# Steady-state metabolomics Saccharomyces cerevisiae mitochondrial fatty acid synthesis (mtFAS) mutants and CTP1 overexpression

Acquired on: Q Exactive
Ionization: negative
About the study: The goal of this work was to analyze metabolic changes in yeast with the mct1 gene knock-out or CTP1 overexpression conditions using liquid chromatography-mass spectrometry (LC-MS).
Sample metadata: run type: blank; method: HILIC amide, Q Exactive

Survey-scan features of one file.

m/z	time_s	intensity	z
303.111	300	1.5e6	-
140.026	300	1.5e6	-
103.018	300	1.4e6	-
144.032	300	1.3e6	-
94.005	300	1.3e6	-
281.248	300	1.5e6	-
255.233	300	2.7e6	-
283.264	300	1.9e6	-
117.021	301	5.0e6	-
141.021	301	3.5e6	-
121.028	301	2.8e6	-
82.030	301	5.4e6	-
112.986	301	1.6e6	-
106.038	302	7.1e6	-
106.004	302	1.4e6	-
159.031	304	8.9e6	-
173.047	304	8.5e6	-
119.025	304	8.3e6	-
169.052	304	7.9e6	-
170.047	304	7.5e6	1
117.021	304	7.4e6	-
141.021	304	5.7e6	-
115.030	304	5.4e6	-
188.058	304	5.2e6	-
223.074	304	5.1e6	-
135.031	304	5.0e6	-
238.084	304	4.2e6	-
181.052	304	3.7e6	-
144.044	304	3.6e6	-
102.010	304	3.4e6	-
199.074	304	3.4e6	-
119.045	304	3.3e6	-
111.020	304	3.3e6	-
264.100	304	3.3e6	1
212.058	304	2.9e6	-
123.020	304	2.9e6	-
79.030	304	2.6e6	-
241.084	304	2.6e6	-
77.014	304	2.4e6	-
156.032	304	2.3e6	-
171.031	304	2.3e6	-
114.010	304	2.2e6	-
176.058	304	2.0e6	-
198.042	304	2.0e6	-
279.111	304	1.9e6	-
235.074	304	1.9e6	-
215.069	304	1.9e6	-
276.100	304	1.8e6	-
168.032	304	1.6e6	-
142.016	304	1.6e6	-
262.084	304	1.5e6	-
180.032	304	1.5e6	-
209.058	304	1.5e6	-
140.026	304	1.5e6	-
120.061	304	1.4e6	-
94.005	304	1.4e6	-
185.058	304	1.4e6	-
106.078	304	1.4e6	-
106.045	304	6.0e6	-
82.041	304	5.8e6	-
173.058	304	1.7e6	-
147.040	304	1.4e6	-
108.021	305	6.9e6	-
200.058	305	5.5e6	-
158.036	305	4.7e6	-
132.021	305	4.7e6	-
104.026	305	4.6e6	-
146.047	305	3.9e6	-
185.047	305	3.8e6	-
144.020	305	3.4e6	-
124.015	305	3.3e6	-
97.005	305	3.2e6	-
186.042	305	3.1e6	-
197.058	305	3.1e6	-
174.042	305	2.9e6	-
119.037	305	2.5e6	-
129.033	305	2.3e6	-
133.016	305	2.2e6	-
227.069	305	2.1e6	-
208.063	305	2.0e6	-
167.036	305	1.9e6	-
108.034	305	1.9e6	-
214.093	305	1.8e6	-
267.100	305	1.8e6	-
175.026	305	1.8e6	-
91.013	305	1.7e6	-
103.018	305	1.7e6	-
187.082	305	1.7e6	-
123.031	305	1.6e6	-
106.030	305	1.6e6	-
135.040	305	1.5e6	-
148.015	305	1.4e6	-
128.026	305	1.3e6	-
82.030	305	4.1e6	-
133.016	306	2.8e6	-
103.017	306	1.5e6	-
163.026	306	1.3e6	-
106.038	307	6.5e6	-
108.021	307	5.9e6	-
82.041	307	5.2e6	-
119.045	307	2.9e6	-
144.020	307	2.7e6	-
102.010	307	2.3e6	-
147.031	307	8.4e6	-
120.021	307	8.1e6	-
159.031	307	8.0e6	-
117.021	307	5.9e6	-
82.030	307	5.1e6	-
141.021	307	4.0e6	-
121.028	307	4.0e6	-
106.036	307	3.5e6	-
97.005	307	3.3e6	-
144.044	307	3.1e6	-
145.016	307	2.7e6	-
124.015	307	2.6e6	-
118.005	307	2.5e6	-
121.056	307	2.0e6	-
114.010	307	1.9e6	-
154.041	307	1.9e6	-
133.016	307	1.8e6	-
101.000	307	1.8e6	-
103.017	307	1.4e6	-
221.058	307	1.4e6	-
106.037	309	3.3e6	-
141.021	309	3.2e6	-
106.038	309	4.6e6	-
82.030	310	4.2e6	-
141.021	310	3.2e6	-
279.111	310	2.8e6	-
305.127	310	1.9e6	-
183.031	310	1.4e6	-
117.021	312	5.4e6	-
82.030	312	5.0e6	-
121.028	312	4.1e6	-
97.005	312	3.6e6	-
141.021	312	3.4e6	-
118.005	312	2.7e6	-
124.015	312	2.1e6	-
171.031	312	2.1e6	-
106.005	312	2.0e6	-
145.016	312	2.0e6	-
198.042	312	1.8e6	-
106.047	312	1.7e6	-
130.029	312	1.6e6	-
108.034	312	1.4e6	-
121.005	312	1.3e6	-
106.045	312	5.6e6	-
136.015	312	1.4e6	-
94.005	312	1.4e6	-
117.929	312	1.6e6	-
106.038	312	4.7e6	-
120.061	312	1.6e6	-
269.115	313	1.4e6	-
161.083	313	8.5e6	-
82.041	313	5.8e6	-
148.063	313	4.3e6	-
264.100	313	3.8e6	-
81.046	313	3.7e6	-
201.089	313	3.4e6	-
191.058	313	3.2e6	-
276.100	313	2.6e6	-
291.111	313	2.5e6	-
278.116	313	2.5e6	-
279.111	313	2.2e6	-
282.111	313	2.1e6	-
242.105	313	2.1e6	-
230.105	313	2.0e6	-
240.089	313	1.9e6	-
303.111	313	1.8e6	-
230.068	313	1.8e6	-
232.084	313	1.7e6	-
280.131	313	1.7e6	-
214.110	313	1.6e6	-
254.116	313	1.6e6	-
123.068	313	1.5e6	-
149.083	313	1.5e6	-
215.058	313	1.5e6	-
236.094	313	1.5e6	-
292.131	313	1.3e6	-
290.116	313	1.3e6	-
265.084	313	1.3e6	-
82.041	314	4.6e6	-
106.037	314	2.3e6	-
91.033	314	1.3e6	-
159.031	315	6.7e6	1
108.021	315	6.0e6	-
82.041	315	5.2e6	-
82.030	315	4.7e6	-
104.026	315	3.8e6	-
132.021	315	3.5e6	-
141.021	315	3.3e6	-
102.010	315	2.8e6	-
123.020	315	2.7e6	-
186.042	315	2.1e6	-
124.015	315	1.9e6	-
189.042	315	1.8e6	-
160.071	315	1.7e6	-
133.016	315	1.7e6	-
210.079	315	8.3e6	-
196.063	315	8.2e6	1
